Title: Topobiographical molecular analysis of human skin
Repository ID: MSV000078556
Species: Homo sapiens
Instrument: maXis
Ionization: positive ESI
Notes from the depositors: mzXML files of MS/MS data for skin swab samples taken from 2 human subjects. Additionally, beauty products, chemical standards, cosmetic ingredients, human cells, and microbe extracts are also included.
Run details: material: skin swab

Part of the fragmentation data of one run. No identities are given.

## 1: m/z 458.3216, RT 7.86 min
#m/z (Th)	Height
115.1105	11
117.0914	13
133.0851	6
151.0965	28
173.1549	18
175.1321	9
188.1252	6
231.1954	7
232.1937	7
233.1704	7
291.2179	6
361.3294	100
362.3304	24
378.3503	11

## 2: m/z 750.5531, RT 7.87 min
#m/z (Th)	Height
133.0855	6
253.1660	4
464.2583	3
485.2554	4
497.3569	3
693.4842	3
729.5697	3
730.5640	5
742.5643	4
746.5900	10
747.4963	4
747.5895	12
748.5790	5
750.5421	100

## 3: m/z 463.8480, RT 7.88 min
#m/z (Th)	Height
115.1104	18
173.1531	42
214.1548	20
231.1919	12
243.1758	18
272.1973	12
301.2162	12
383.3124	100
384.3159	26
452.8447	19
453.3499	28
455.3278	69
455.8268	31
456.3352	10

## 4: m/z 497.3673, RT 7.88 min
#m/z (Th)	Height
110.1049	11
133.0213	11
245.0733	10
261.1458	10
381.2754	100
382.2779	32
395.2913	21
413.2967	13
423.2955	20
437.3101	14
439.3144	32
440.3225	19
463.7981	10
495.3658	12

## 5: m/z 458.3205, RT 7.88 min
#m/z (Th)	Height
95.0861	7
109.0954	8
117.0910	20
147.1199	7
151.0971	28
161.1267	9
173.1524	26
175.1347	16
231.1931	12
244.1809	7
361.3298	100
362.3325	41
363.3338	7
378.3565	7

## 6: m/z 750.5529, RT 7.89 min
#m/z (Th)	Height
133.0901	66
222.1320	66
243.1762	76
295.2285	72
298.7365	72
299.7206	69
356.7809	79
384.2850	72
414.8202	100
445.2045	72
491.7996	76
540.3896	69
736.5627	79
747.5352	69

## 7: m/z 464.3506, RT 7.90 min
#m/z (Th)	Height
173.1544	35
214.1589	14
231.1942	11
243.0513	11
243.1771	14
272.1926	13
273.1653	13
383.3119	100
384.3161	45
445.3663	10
455.3275	40
455.8286	26
456.3256	15
464.3437	26

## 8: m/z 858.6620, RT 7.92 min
#m/z (Th)	Height
109.0953	70
110.0652	73
124.1246	64
133.0859	70
237.1549	67
339.3380	67
354.1868	61
439.3174	61
441.3216	61
464.3547	76
559.2742	64
625.3644	76
841.6202	100
855.5734	85

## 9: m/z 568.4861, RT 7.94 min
#m/z (Th)	Height
133.0843	21
177.1120	14
178.1116	4
221.1374	5
225.2583	8
311.2891	6
313.3068	11
327.2019	10
357.3329	10
358.3396	6
551.4506	87
552.4521	30
553.4578	11
568.4783	100

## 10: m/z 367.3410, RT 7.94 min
#m/z (Th)	Height
112.9836	12
117.0689	14
119.0823	11
125.1300	13
133.0006	10
133.0971	9
145.1014	14
147.1165	16
157.1010	9
159.1137	20
167.0424	13
187.1462	16
248.2439	12
365.1352	100

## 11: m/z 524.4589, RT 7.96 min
#m/z (Th)	Height
133.0864	19
177.1121	14
221.1371	7
265.1639	6
283.1742	31
313.3097	21
314.3124	7
357.3332	11
443.3188	6
507.4251	100
508.4287	45
509.4315	10
522.3532	8
522.4014	8

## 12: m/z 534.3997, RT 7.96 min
#m/z (Th)	Height
105.0673	6
133.0866	7
206.1374	10
309.1989	10
311.2928	100
338.3134	7
444.3827	6
510.3886	6
525.8770	18
526.3735	10
526.8792	14
528.3488	9
531.4090	13
532.4073	10

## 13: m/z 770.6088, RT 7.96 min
#m/z (Th)	Height
109.0248	33
111.1148	32
123.1144	36
133.0878	42
177.1081	33
179.1178	32
293.1450	33
311.2568	32
339.3291	33
385.2262	32
503.3031	53
733.5119	35
753.5826	100
755.5960	42

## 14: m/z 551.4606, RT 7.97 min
#m/z (Th)	Height
117.0907	17
133.0867	83
177.1119	65
221.1372	27
225.2567	18
239.1481	16
269.2893	23
313.3096	58
314.3127	21
327.2006	100
357.3366	17
427.3423	21
471.3755	16
537.0019	18

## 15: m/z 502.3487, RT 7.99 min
#m/z (Th)	Height
133.0848	7
152.1010	3
195.1215	11
289.1186	2
299.2947	11
311.2930	8
405.3563	100
406.3593	28
407.3644	10
422.3834	7
423.3821	5
427.3415	3
499.3701	4
502.3485	6

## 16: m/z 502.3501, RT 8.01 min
#m/z (Th)	Height
127.1508	3
133.0867	7
151.0965	5
159.1392	3
195.1218	7
405.3564	100
406.3611	30
407.3642	4
409.2269	3
422.3330	3
422.3836	13
423.3903	5
465.3644	4
499.3842	4

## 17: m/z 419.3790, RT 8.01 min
#m/z (Th)	Height
125.1332	9
129.0907	9
133.0856	75
134.0897	10
141.1637	10
151.0981	15
177.1139	10
189.1629	9
195.1215	100
196.1248	12
225.2608	12
313.3168	13
405.3562	11
417.3386	12

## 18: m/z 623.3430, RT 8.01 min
#m/z (Th)	Height
132.0736	7
135.0433	18
160.1087	7
161.0941	19
211.1216	7
217.0529	7
221.1611	7
236.2435	7
246.2325	7
269.1180	7
337.1077	7
351.0174	8
621.4203	11
623.3349	100

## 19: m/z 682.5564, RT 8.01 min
#m/z (Th)	Height
133.0889	9
221.1395	10
277.2916	6
311.2954	6
339.3214	9
340.3240	6
365.1320	11
415.2589	7
502.3046	6
529.2833	8
599.4813	6
665.5234	49
666.5151	23
682.5465	100

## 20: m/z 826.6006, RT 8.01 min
#m/z (Th)	Height
232.0907	7
311.2949	100
312.2982	16
313.2996	14
316.9757	7
319.1528	6
439.3259	6
464.3035	7
472.3664	7
527.2661	7
529.2785	10
809.5575	22
810.5541	12
826.5891	57

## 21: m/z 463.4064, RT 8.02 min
#m/z (Th)	Height
119.0867	12
133.0855	63
167.0322	12
177.1116	27
189.0426	13
195.1228	21
239.1470	91
269.2810	11
313.3062	38
358.3393	11
375.3540	11
419.3720	100
420.3759	24
421.3522	15

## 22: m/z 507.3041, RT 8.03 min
#m/z (Th)	Height
193.1237	6
201.1065	6
201.1657	7
343.3235	7
363.1179	7
393.2974	7
427.3370	100
428.3416	24
429.3419	21
463.3992	13
466.4008	7
467.2341	6
474.3562	7
505.3481	10

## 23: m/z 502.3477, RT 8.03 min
#m/z (Th)	Height
136.0583	7
149.0951	5
163.9096	5
195.1190	5
196.1303	5
277.1559	5
362.7240	6
404.7828	7
405.3552	100
406.3581	29
407.3667	12
422.3846	7
459.1897	6
466.3664	7

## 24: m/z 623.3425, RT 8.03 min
#m/z (Th)	Height
115.1153	7
135.0426	12
161.0949	8
181.0994	6
183.2057	6
233.1733	12
312.2995	7
353.2074	8
365.1476	6
371.2285	6
397.3303	10
419.1318	6
455.2404	6
623.3350	100

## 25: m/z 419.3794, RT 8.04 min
#m/z (Th)	Height
107.0699	5
127.1475	11
133.0845	77
151.0944	17
151.1339	5
155.1788	6
177.1099	36
178.1162	7
195.1227	100
196.1258	10
197.1212	5
313.3091	8
314.3099	5
375.3450	6

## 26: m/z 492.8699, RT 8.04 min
#m/z (Th)	Height
115.1108	61
173.1539	87
214.1541	47
233.1705	39
243.1749	29
269.7164	36
272.1952	44
481.8704	94
482.3700	78
482.8735	57
484.3481	100
484.8502	79
490.3781	44
490.8896	34

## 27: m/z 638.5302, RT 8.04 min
#m/z (Th)	Height
111.0771	19
133.0863	19
177.1099	28
197.1312	20
243.1475	20
265.1645	20
339.3258	25
371.2197	40
396.6838	22
559.4205	23
578.4725	21
621.4885	100
622.4984	46
623.4903	21

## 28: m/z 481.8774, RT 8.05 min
#m/z (Th)	Height
115.1113	18
117.0916	28
173.1530	100
174.1564	27
203.1624	21
214.1535	25
231.1956	22
233.1725	65
298.7351	20
328.2626	24
424.3294	31
463.3965	69
479.3415	28
481.8719	50

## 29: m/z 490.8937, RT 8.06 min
#m/z (Th)	Height
115.1114	23
117.0915	19
173.1534	38
214.1542	22
243.1754	22
269.7174	16
272.1949	19
301.2137	16
481.8697	100
482.3713	71
482.8737	29
484.3477	74
484.8484	57
485.3499	15

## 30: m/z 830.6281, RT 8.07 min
#m/z (Th)	Height
110.1048	5
228.9423	4
233.1732	5
311.2925	100
312.2982	29
337.8052	5
397.3268	7
497.3573	7
551.3038	5
770.5565	5
813.6010	11
814.5969	7
820.0476	5
830.6211	79

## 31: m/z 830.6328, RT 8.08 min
#m/z (Th)	Height
117.0882	3
133.0850	5
281.1452	2
311.2928	100
312.2980	20
313.2955	4
331.2779	3
350.2838	3
417.8138	2
495.2932	3
505.3478	3
813.5960	9
814.5972	3
830.6208	64

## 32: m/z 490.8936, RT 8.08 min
#m/z (Th)	Height
115.1109	41
117.0897	19
173.1537	66
214.1535	25
231.1951	31
243.1739	22
269.7201	24
272.1956	21
289.2375	12
481.8700	100
482.3705	65
482.8734	20
484.3492	68
484.8469	45

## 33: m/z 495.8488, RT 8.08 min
#m/z (Th)	Height
115.1120	16
173.1529	41
214.1557	28
215.1570	12
243.1746	21
272.1974	18
331.2207	11
484.3490	51
484.8493	45
485.3478	18
486.3484	10
492.8602	84
493.3635	100
493.8664	36

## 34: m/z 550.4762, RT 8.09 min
#m/z (Th)	Height
111.1231	8
133.0867	15
221.1360	10
283.1754	20
383.3551	10
450.3812	35
451.3854	11
467.4028	9
471.3647	100
472.3643	43
473.3750	12
533.4393	93
534.4417	25
535.4442	17

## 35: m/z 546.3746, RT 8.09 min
#m/z (Th)	Height
113.1336	7
133.0826	11
152.1032	7
172.9838	6
195.1247	7
239.1490	11
283.1746	11
449.3828	100
450.3868	23
451.3869	9
466.4074	44
467.4145	14
533.4437	16
543.3992	13

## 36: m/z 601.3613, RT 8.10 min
#m/z (Th)	Height
132.0781	6
135.0434	100
136.0427	8
146.1095	6
157.0991	6
175.1329	6
269.1144	17
284.2606	6
289.1384	9
309.1382	5
381.1925	6
582.5051	5
583.4940	5
599.4644	9

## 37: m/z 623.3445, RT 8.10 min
#m/z (Th)	Height
97.0640	44
135.0433	100
173.0936	42
176.9812	42
221.1403	38
228.9723	38
229.9270	38
263.0415	44
289.1655	42
311.2971	42
349.2687	42
373.3304	44
401.2622	40
591.4614	40

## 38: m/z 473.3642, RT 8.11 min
#m/z (Th)	Height
115.1111	31
117.0904	63
173.1519	92
174.1585	13
175.1307	56
231.1916	14
233.1743	60
234.1758	15
291.2157	29
349.2557	18
367.2695	14
407.3033	17
441.3675	15
471.3661	100

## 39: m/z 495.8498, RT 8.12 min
#m/z (Th)	Height
115.1109	23
173.1544	40
214.1538	25
231.1981	18
243.1754	27
272.1969	14
289.2318	13
449.3826	13
484.3484	42
484.8485	90
485.3456	16
492.8615	100
493.3597	90
493.8597	27

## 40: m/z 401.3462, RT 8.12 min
#m/z (Th)	Height
107.0533	50
107.0841	59
121.0976	46
133.1060	100
147.1109	50
176.1174	46
197.1534	50
203.1499	50
213.1593	48
259.2343	50
287.1944	52
365.3171	78
383.3254	72
399.3122	52

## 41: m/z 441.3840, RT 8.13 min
#m/z (Th)	Height
109.1057	51
121.0997	87
133.1041	53
145.0972	47
149.0610	66
149.0974	85
161.1327	47
177.1241	47
177.1691	47
190.1676	47
218.8608	49
330.3123	53
423.3625	100
438.3541	53

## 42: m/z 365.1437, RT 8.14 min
#m/z (Th)	Height
85.0776	100
149.0232	68
158.9624	68
226.1770	86
231.0619	96

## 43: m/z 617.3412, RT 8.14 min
#m/z (Th)	Height
107.0101	32
107.0862	38
142.9369	100
149.1338	31
151.1094	32
159.1441	31
195.0653	32
243.1163	38
327.1978	34
335.2375	35
361.7286	34
497.3783	47
538.4510	34
615.4313	32

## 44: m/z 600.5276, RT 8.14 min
#m/z (Th)	Height
132.0919	11
135.0444	38
141.1096	13
161.0578	11
161.0955	24
189.0529	100
190.0584	26
321.1458	21
326.2682	13
443.2307	20
471.2167	71
472.2200	33
582.5101	14
583.5013	12

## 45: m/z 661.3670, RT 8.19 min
#m/z (Th)	Height
142.9391	23
151.0347	25
177.1082	42
209.0783	23
239.0878	25
244.1217	21
265.0984	28
524.8264	25
541.4084	84
542.4071	39
557.3936	23
651.4652	32
658.4737	22
659.4768	100

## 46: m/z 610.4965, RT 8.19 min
#m/z (Th)	Height
123.1188	6
124.0758	7
131.1030	7
178.1151	6
189.0425	8
272.1902	8
311.2924	100
312.2988	24
532.3650	7
564.3353	7
572.4120	9
593.4609	37
594.4656	18
608.3635	7

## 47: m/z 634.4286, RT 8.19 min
#m/z (Th)	Height
112.0882	21
123.0372	9
141.1136	43
142.1159	15
155.1119	11
162.1022	9
311.2883	10
399.8139	10
537.4326	36
538.4393	18
554.4605	100
555.4626	35
559.4150	44
631.4136	13

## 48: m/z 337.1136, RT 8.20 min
#m/z (Th)	Height
252.9097	96
294.1976	83
302.2487	100
335.1879	83

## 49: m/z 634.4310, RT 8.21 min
#m/z (Th)	Height
113.0575	7
133.0843	9
177.1136	11
199.1320	7
227.2009	6
537.4349	28
538.4424	10
554.4631	100
555.4605	34
556.4666	8
559.4144	45
628.9499	15
629.4520	6
634.4229	7

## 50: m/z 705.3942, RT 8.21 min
#m/z (Th)	Height
142.9369	12
195.0711	11
239.0811	13
265.0994	13
283.1050	11
286.8477	12
287.1407	14
309.1232	11
331.1645	11
585.4294	100
586.4337	35
587.4227	13
604.4387	14
606.4624	18

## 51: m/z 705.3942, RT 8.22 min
#m/z (Th)	Height
142.9368	19
239.0882	13
265.1133	11
283.1134	10
287.1461	21
309.1354	10
405.2914	10
541.4154	10
581.3977	9
585.4334	100
586.4354	48
603.4429	13
604.4449	32
605.4484	13

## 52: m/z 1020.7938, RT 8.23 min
#m/z (Th)	Height
115.1126	52
117.0910	42
173.1531	88
174.1494	31
217.1173	29
231.1941	100
348.2825	38
371.2476	32
395.2435	32
425.3003	32
463.3699	62
903.6093	31
983.6631	37
1003.7487	45

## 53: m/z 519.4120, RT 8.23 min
#m/z (Th)	Height
115.1110	21
117.0927	15
173.1535	58
175.1315	12
231.1962	25
269.7197	28
298.7425	17
311.2943	57
510.8911	76
511.3918	100
511.8921	19
513.3690	41
513.8778	26
519.4055	79

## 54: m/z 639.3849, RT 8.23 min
#m/z (Th)	Height
139.0780	5
159.1147	5
209.1186	5
210.1116	5
267.1591	5
297.3125	5
298.7403	4
315.2895	6
385.3653	8
502.8081	6
559.4163	100
560.4194	32
561.4232	11
637.4636	8

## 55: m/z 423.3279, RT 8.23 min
#m/z (Th)	Height
131.0816	9
151.0948	8
247.0818	9
293.2062	9
324.2699	8
341.1933	17
359.2098	9
360.2008	14
377.2195	9
379.2040	9
395.2233	13
397.2242	11
405.3549	9
423.3217	100

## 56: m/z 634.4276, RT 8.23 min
#m/z (Th)	Height
133.0786	11
203.1756	9
214.1569	10
221.1395	17
225.0590	9
268.2586	9
374.0959	16
411.3491	9
528.6776	9
537.4320	26
554.4603	100
555.4601	23
559.4214	26
628.9673	14

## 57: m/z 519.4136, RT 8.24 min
#m/z (Th)	Height
115.1116	19
173.1533	49
214.1543	11
231.1962	19
269.7167	15
272.1945	14
298.7412	11
311.2943	12
510.8916	100
511.3940	51
511.8965	21
512.3981	9
513.3692	35
513.8704	23

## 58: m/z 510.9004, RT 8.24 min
#m/z (Th)	Height
115.1114	71
173.1523	100
214.1557	67
231.1963	53
232.1895	34
233.1725	30
269.7177	40
272.1898	26
298.7394	46
301.2218	29
327.7634	26
347.2809	27
405.3176	43
463.3747	27

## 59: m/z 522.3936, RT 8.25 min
#m/z (Th)	Height
115.1113	35
117.0903	34
173.1529	88
214.1534	36
243.1756	32
269.7173	27
510.8908	100
511.3915	94
511.8915	40
513.3682	92
513.8693	65
519.4048	66
519.9079	65
520.4088	30

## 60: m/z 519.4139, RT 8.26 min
#m/z (Th)	Height
115.1118	16
173.1533	40
214.1550	11
231.1941	17
243.1753	11
269.7188	21
272.1974	9
289.2374	9
298.7390	10
510.8922	100
511.3928	63
511.8938	18
513.3699	30
513.8716	23
